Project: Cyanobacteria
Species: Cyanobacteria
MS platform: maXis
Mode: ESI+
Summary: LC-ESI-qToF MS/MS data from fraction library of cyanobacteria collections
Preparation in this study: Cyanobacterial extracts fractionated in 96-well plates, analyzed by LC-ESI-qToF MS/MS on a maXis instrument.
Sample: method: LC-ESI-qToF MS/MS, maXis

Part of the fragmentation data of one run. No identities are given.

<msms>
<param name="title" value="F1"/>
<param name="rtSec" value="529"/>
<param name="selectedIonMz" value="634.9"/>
<mzs>159.0 227.0 294.9 362.9 363.9 430.9 431.9 498.9 566.9 634.9</mzs>
<intensities>46 82 8 100 8 88 9 12 13 8</intensities>
</msms>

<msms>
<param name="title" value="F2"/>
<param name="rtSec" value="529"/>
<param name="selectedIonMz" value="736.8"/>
<mzs>159.0 226.7 227.0 228.0 362.9 430.9 431.9 498.9 566.9 736.5</mzs>
<intensities>35 11 100 9 30 57 10 18 15 11</intensities>
</msms>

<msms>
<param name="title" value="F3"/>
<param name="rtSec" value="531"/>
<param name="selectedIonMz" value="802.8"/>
<mzs>159.0 223.0 227.0 228.0 362.9 430.9 566.9 568.9 669.2 733.6</mzs>
<intensities>17 8 100 10 18 31 11 8 8 9</intensities>
</msms>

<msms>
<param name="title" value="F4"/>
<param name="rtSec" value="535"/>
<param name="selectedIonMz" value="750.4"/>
<mzs>159.0 227.0 634.9 693.3 694.4 709.4 710.4 711.4 712.4 713.4</mzs>
<intensities>3 5 5 14 4 100 40 54 12 5</intensities>
</msms>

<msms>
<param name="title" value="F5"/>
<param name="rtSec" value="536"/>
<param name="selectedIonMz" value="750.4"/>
<mzs>227.0 693.3 694.4 695.3 709.4 710.4 711.4 712.4 713.4 750.4</mzs>
<intensities>6 9 3 4 100 45 56 17 3 3</intensities>
</msms>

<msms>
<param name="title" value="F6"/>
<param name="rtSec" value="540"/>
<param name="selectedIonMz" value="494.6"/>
<mzs>190.9 226.9 243.3 256.3 362.9 364.4 423.9 492.6 494.3 494.6</mzs>
<intensities>3 18 2 3 7 3 4 5 3 100</intensities>
</msms>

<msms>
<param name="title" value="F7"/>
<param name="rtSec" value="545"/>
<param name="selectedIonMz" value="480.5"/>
<mzs>122.2 226.3 242.3 313.3 382.3 382.4 441.3 478.4 480.5 480.7</mzs>
<intensities>5 7 7 6 5 5 9 6 100 5</intensities>
</msms>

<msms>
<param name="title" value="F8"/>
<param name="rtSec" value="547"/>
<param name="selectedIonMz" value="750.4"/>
<mzs>227.0 693.3 694.3 695.3 709.4 710.4 711.4 712.4 713.4 750.4</mzs>
<intensities>1 3 2 1 100 37 44 17 3 2</intensities>
</msms>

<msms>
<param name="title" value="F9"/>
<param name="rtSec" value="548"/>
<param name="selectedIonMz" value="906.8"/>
<mzs>159.0 227.0 228.0 362.9 430.9 498.9 575.3 634.9 702.9 770.8</mzs>
<intensities>25 100 11 13 32 20 16 24 24 40</intensities>
</msms>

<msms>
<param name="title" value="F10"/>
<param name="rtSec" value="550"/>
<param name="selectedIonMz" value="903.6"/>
<mzs>159.0 227.0 362.9 430.9 498.9 566.9 634.9 702.9 770.8 839.5</mzs>
<intensities>19 100 34 21 34 25 22 23 25 16</intensities>
</msms>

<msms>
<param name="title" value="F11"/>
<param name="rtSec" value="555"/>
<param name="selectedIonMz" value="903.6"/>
<mzs>159.0 227.0 227.9 362.9 430.9 634.9 702.9 770.8 839.5 903.6</mzs>
<intensities>30 100 13 14 18 23 16 17 12 11</intensities>
</msms>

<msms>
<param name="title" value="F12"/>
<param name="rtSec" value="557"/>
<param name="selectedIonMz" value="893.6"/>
<mzs>227.0 294.9 321.9 430.9 539.2 540.2 541.2 616.3 893.6 893.8</mzs>
<intensities>20 9 12 12 100 60 15 12 74 9</intensities>
</msms>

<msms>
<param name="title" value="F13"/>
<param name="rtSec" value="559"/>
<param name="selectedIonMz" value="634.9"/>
<mzs>159.0 227.0 294.9 362.9 430.9 498.9 598.4 631.4 632.6 633.2</mzs>
<intensities>73 100 18 42 67 13 12 13 13 13</intensities>
</msms>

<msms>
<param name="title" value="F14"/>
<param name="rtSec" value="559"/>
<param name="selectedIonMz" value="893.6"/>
<mzs>227.0 362.9 538.2 539.2 540.2 541.3 692.8 753.6 754.6 893.6</mzs>
<intensities>29 10 9 100 59 15 10 14 15 70</intensities>
</msms>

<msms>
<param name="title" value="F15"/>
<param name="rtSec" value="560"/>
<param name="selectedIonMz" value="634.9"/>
<mzs>159.0 227.0 294.9 312.9 362.9 363.9 364.9 430.9 498.9 499.9</mzs>
<intensities>39 97 13 8 93 14 8 100 10 9</intensities>
</msms>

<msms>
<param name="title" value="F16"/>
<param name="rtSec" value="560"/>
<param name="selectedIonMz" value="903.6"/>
<mzs>227.0 294.9 362.9 430.9 498.9 581.3 634.9 702.9 770.9 903.6</mzs>
<intensities>100 18 34 18 25 13 32 21 22 17</intensities>
</msms>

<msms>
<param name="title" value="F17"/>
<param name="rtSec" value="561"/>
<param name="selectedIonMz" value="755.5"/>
<mzs>227.0 497.3 696.3 710.4 711.4 712.4 713.4 752.5 753.6 755.6</mzs>
<intensities>9 19 10 49 100 59 17 11 47 14</intensities>
</msms>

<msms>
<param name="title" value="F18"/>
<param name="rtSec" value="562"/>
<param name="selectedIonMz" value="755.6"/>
<mzs>227.0 497.3 498.3 695.3 710.4 711.4 712.4 713.4 753.6 755.6</mzs>
<intensities>14 22 13 16 37 87 73 19 100 16</intensities>
</msms>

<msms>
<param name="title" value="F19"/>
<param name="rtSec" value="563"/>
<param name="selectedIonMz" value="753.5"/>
<mzs>159.0 227.0 497.3 693.3 709.4 710.4 711.4 712.4 713.4 753.5</mzs>
<intensities>11 11 12 11 88 64 100 61 11 60</intensities>
</msms>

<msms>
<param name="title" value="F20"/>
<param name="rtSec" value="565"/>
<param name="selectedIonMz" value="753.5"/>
<mzs>227.0 472.2 497.3 693.3 695.3 709.4 710.4 711.4 712.4 753.5</mzs>
<intensities>8 7 10 11 10 100 62 84 39 48</intensities>
</msms>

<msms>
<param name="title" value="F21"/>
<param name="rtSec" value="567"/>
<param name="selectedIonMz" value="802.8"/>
<mzs>159.0 227.0 228.0 277.1 362.9 430.9 498.9 499.9 566.9 624.8</mzs>
<intensities>24 100 12 12 29 41 34 12 25 11</intensities>
</msms>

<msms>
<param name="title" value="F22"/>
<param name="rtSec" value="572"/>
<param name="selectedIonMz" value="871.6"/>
<mzs>227.0 430.9 533.3 534.3 566.9 592.3 593.3 594.3 595.3 871.6</mzs>
<intensities>23 6 37 20 5 44 87 40 6 100</intensities>
</msms>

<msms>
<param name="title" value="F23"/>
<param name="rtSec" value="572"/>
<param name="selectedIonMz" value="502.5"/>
<mzs>227.0 228.0 229.0 296.0 320.9 362.9 364.9 500.5 502.4 502.5</mzs>
<intensities>14 5 6 5 8 6 4 5 4 100</intensities>
</msms>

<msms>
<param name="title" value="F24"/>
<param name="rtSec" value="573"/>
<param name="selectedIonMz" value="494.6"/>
<mzs>159.0 227.0 242.3 246.9 270.3 362.9 381.3 492.6 494.6 494.9</mzs>
<intensities>1 11 2 1 1 3 4 2 100 2</intensities>
</msms>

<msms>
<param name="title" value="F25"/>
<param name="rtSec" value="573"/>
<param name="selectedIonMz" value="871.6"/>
<mzs>227.0 362.9 533.3 534.3 535.3 592.3 593.3 594.3 595.3 871.6</mzs>
<intensities>26 11 51 13 8 44 98 38 9 100</intensities>
</msms>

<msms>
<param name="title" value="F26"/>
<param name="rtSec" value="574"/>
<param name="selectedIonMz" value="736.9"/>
<mzs>161.0 227.0 235.1 294.9 362.9 430.9 498.9 566.9 598.8 734.0</mzs>
<intensities>10 100 11 12 23 47 19 10 9 11</intensities>
</msms>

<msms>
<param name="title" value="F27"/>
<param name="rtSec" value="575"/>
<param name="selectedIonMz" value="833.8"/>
<mzs>159.0 227.0 353.3 362.9 430.9 498.9 566.9 702.9 770.8 833.6</mzs>
<intensities>14 100 16 24 29 24 21 24 18 12</intensities>
</msms>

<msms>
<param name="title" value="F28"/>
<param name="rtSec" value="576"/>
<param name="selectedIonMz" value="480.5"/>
<mzs>102.1 159.0 228.2 228.2 229.2 256.3 275.2 312.4 480.5 480.6</mzs>
<intensities>3 3 3 4 4 14 3 3 100 3</intensities>
</msms>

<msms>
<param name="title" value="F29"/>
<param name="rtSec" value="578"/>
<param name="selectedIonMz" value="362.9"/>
<mzs>91.0 149.1 159.0 227.0 229.1 363.0 363.1 363.2 363.2 363.2</mzs>
<intensities>8 6 73 100 9 8 9 7 9 6</intensities>
</msms>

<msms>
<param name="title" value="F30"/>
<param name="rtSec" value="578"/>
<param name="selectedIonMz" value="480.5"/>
<mzs>206.9 228.2 256.3 271.3 295.1 298.3 343.1 373.7 480.5 480.7</mzs>
<intensities>3 13 14 3 3 4 3 4 100 4</intensities>
</msms>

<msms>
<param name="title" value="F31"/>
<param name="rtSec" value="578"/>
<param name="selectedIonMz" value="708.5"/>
<mzs>227.0 439.2 495.3 496.3 551.3 552.3 663.4 664.5 705.5 708.5</mzs>
<intensities>32 21 87 22 52 27 90 29 20 100</intensities>
</msms>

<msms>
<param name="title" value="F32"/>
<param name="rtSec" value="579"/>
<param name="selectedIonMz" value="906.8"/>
<mzs>159.0 227.0 363.9 430.9 498.9 566.9 634.9 702.9 770.9 903.6</mzs>
<intensities>23 100 10 12 8 8 13 16 20 11</intensities>
</msms>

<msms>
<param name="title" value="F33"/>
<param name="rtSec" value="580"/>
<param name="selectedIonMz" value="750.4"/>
<mzs>227.0 430.9 685.4 686.4 709.4 710.4 711.4 712.4 713.4 726.5</mzs>
<intensities>17 7 100 29 76 35 48 19 8 14</intensities>
</msms>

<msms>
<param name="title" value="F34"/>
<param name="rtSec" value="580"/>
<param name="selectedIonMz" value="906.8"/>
<mzs>227.0 294.9 362.9 430.9 498.9 555.2 634.9 702.9 770.8 838.8</mzs>
<intensities>100 14 25 18 16 12 28 33 15 13</intensities>
</msms>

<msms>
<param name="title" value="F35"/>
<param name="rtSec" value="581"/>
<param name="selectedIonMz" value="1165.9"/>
<mzs>227.0 362.9 487.3 498.9 685.4 686.4 687.4 834.8 839.8 1119.2</mzs>
<intensities>49 11 10 15 100 58 23 10 11 14</intensities>
</msms>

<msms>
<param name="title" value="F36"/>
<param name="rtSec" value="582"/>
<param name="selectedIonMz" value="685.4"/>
<mzs>685.4</mzs>
<intensities>100</intensities>
</msms>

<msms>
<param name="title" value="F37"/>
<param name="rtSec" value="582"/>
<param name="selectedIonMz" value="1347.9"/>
<mzs>226.9 437.6 447.9 490.9 685.4 686.4 687.1 687.4 702.9 1347.9</mzs>
<intensities>8 5 4 4 100 29 6 10 4 14</intensities>
</msms>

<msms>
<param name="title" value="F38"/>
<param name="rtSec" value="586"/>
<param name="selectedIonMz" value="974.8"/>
<mzs>159.0 227.0 294.9 362.9 430.9 494.6 634.9 702.9 770.8 838.8</mzs>
<intensities>17 100 12 34 24 15 12 29 21 24</intensities>
</msms>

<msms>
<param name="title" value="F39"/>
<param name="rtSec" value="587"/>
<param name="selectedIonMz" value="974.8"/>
<mzs>159.0 227.0 362.9 430.9 498.9 566.9 702.9 770.8 838.8 906.8</mzs>
<intensities>27 100 29 51 25 23 34 29 43 20</intensities>
</msms>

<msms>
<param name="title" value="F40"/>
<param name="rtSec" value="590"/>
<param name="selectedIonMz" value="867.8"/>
<mzs>227.0 294.9 362.9 498.9 533.3 566.9 592.3 593.3 594.3 595.3</mzs>
<intensities>34 7 10 10 63 8 50 100 26 9</intensities>
</msms>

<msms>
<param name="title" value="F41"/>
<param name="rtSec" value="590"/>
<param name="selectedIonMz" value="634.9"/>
<mzs>91.0 159.0 227.0 228.0 228.9 362.9 430.9 482.5 498.9 566.9</mzs>
<intensities>26 65 100 17 13 76 59 15 14 17</intensities>
</msms>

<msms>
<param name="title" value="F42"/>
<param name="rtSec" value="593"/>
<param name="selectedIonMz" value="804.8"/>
<mzs>146.1 159.0 200.9 208.0 227.0 362.9 430.9 498.9 566.9 750.8</mzs>
<intensities>39 32 12 11 100 26 22 26 18 11</intensities>
</msms>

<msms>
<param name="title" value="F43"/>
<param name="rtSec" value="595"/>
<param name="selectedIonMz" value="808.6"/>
<mzs>66.5 146.1 147.1 159.0 227.0 228.0 409.2 430.9 534.6 702.9</mzs>
<intensities>13 100 24 17 45 10 9 21 11 12</intensities>
</msms>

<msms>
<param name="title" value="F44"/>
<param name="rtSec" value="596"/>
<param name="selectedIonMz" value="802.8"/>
<mzs>137.1 146.1 159.0 227.0 228.0 362.9 430.9 441.3 498.9 634.9</mzs>
<intensities>12 17 18 100 16 45 51 12 26 20</intensities>
</msms>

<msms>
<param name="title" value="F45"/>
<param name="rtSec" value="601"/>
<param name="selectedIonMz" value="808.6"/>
<mzs>146.1 150.1 159.0 227.0 294.9 310.9 362.9 430.9 543.9 566.9</mzs>
<intensities>100 11 10 88 10 10 15 26 10 16</intensities>
</msms>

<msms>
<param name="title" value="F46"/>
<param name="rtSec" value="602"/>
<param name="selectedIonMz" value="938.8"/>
<mzs>159.0 227.0 294.9 362.9 430.9 498.9 634.9 710.8 770.9 836.0</mzs>
<intensities>16 100 17 36 27 14 25 11 12 10</intensities>
</msms>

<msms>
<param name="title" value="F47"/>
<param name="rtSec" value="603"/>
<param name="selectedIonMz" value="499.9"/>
<mzs>159.0 164.9 227.0 294.9 320.9 362.9 430.9 446.8 496.6 498.3</mzs>
<intensities>24 5 100 8 5 28 7 6 13 4</intensities>
</msms>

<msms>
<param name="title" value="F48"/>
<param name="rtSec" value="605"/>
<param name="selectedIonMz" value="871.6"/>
<mzs>159.0 227.0 362.9 430.9 533.3 534.3 592.3 593.3 594.3 871.6</mzs>
<intensities>12 30 20 14 43 22 42 79 49 100</intensities>
</msms>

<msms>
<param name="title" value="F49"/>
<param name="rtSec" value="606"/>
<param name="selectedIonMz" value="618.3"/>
<mzs>315.1 316.1 317.1 333.1 335.1 521.2 522.2 577.3 578.3 579.3</mzs>
<intensities>84 27 28 100 37 87 27 84 31 27</intensities>
</msms>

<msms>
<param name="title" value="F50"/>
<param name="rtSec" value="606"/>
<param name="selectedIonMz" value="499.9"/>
<mzs>159.0 227.0 228.0 229.0 294.9 318.9 362.9 430.9 496.6 497.6</mzs>
<intensities>19 100 9 5 6 4 17 7 9 6</intensities>
</msms>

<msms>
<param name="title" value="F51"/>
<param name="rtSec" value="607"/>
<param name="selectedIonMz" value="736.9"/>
<mzs>159.0 227.0 294.9 362.9 430.9 431.0 431.9 498.9 566.9 634.9</mzs>
<intensities>14 100 16 42 46 13 21 12 20 16</intensities>
</msms>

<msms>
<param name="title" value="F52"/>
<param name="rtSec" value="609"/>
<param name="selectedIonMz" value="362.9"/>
<mzs>145.7 159.0 227.0 228.0 361.2 361.4 363.2 363.2</mzs>
<intensities>6 61 100 6 7 7 5 10</intensities>
</msms>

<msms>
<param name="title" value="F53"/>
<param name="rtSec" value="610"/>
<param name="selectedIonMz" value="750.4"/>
<mzs>159.0 227.0 468.2 685.4 693.4 709.4 710.4 711.4 712.4 746.8</mzs>
<intensities>10 12 13 12 20 100 52 35 20 12</intensities>
</msms>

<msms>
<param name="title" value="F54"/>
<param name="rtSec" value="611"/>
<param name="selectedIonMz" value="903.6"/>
<mzs>227.0 362.9 430.9 498.9 566.9 634.9 702.9 770.8 838.8 903.5</mzs>
<intensities>100 35 16 8 16 18 15 19 15 10</intensities>
</msms>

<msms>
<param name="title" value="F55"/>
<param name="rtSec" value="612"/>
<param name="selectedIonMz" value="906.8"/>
<mzs>159.0 227.0 362.9 430.9 498.9 566.9 634.9 702.9 770.9 904.6</mzs>
<intensities>12 100 33 20 25 10 31 21 15 13</intensities>
</msms>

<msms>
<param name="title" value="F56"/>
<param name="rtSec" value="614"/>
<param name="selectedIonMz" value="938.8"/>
<mzs>159.0 227.0 228.0 362.9 430.9 498.9 611.5 634.9 770.8 936.8</mzs>
<intensities>15 100 13 17 34 16 10 10 11 11</intensities>
</msms>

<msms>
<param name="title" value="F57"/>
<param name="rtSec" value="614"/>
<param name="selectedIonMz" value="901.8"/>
<mzs>159.0 227.0 294.9 362.9 430.9 498.9 566.9 634.9 702.9 770.8</mzs>
<intensities>14 100 15 28 13 11 17 13 27 17</intensities>
</msms>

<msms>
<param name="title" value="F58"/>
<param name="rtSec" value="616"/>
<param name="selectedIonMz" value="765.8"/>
<mzs>159.0 227.0 353.3 362.9 430.9 498.9 566.9 634.9 702.9 765.5</mzs>
<intensities>20 100 16 23 37 45 14 27 16 14</intensities>
</msms>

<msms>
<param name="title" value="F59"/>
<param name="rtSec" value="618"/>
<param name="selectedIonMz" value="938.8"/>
<mzs>159.0 227.0 228.0 362.9 430.9 566.9 634.9 702.8 770.8 938.5</mzs>
<intensities>20 100 16 17 29 13 18 18 14 13</intensities>
</msms>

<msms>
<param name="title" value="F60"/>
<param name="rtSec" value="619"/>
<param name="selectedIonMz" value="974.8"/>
<mzs>159.0 227.0 362.9 430.9 498.9 566.9 634.9 702.9 838.8 906.8</mzs>
<intensities>24 100 36 26 17 35 20 48 33 19</intensities>
</msms>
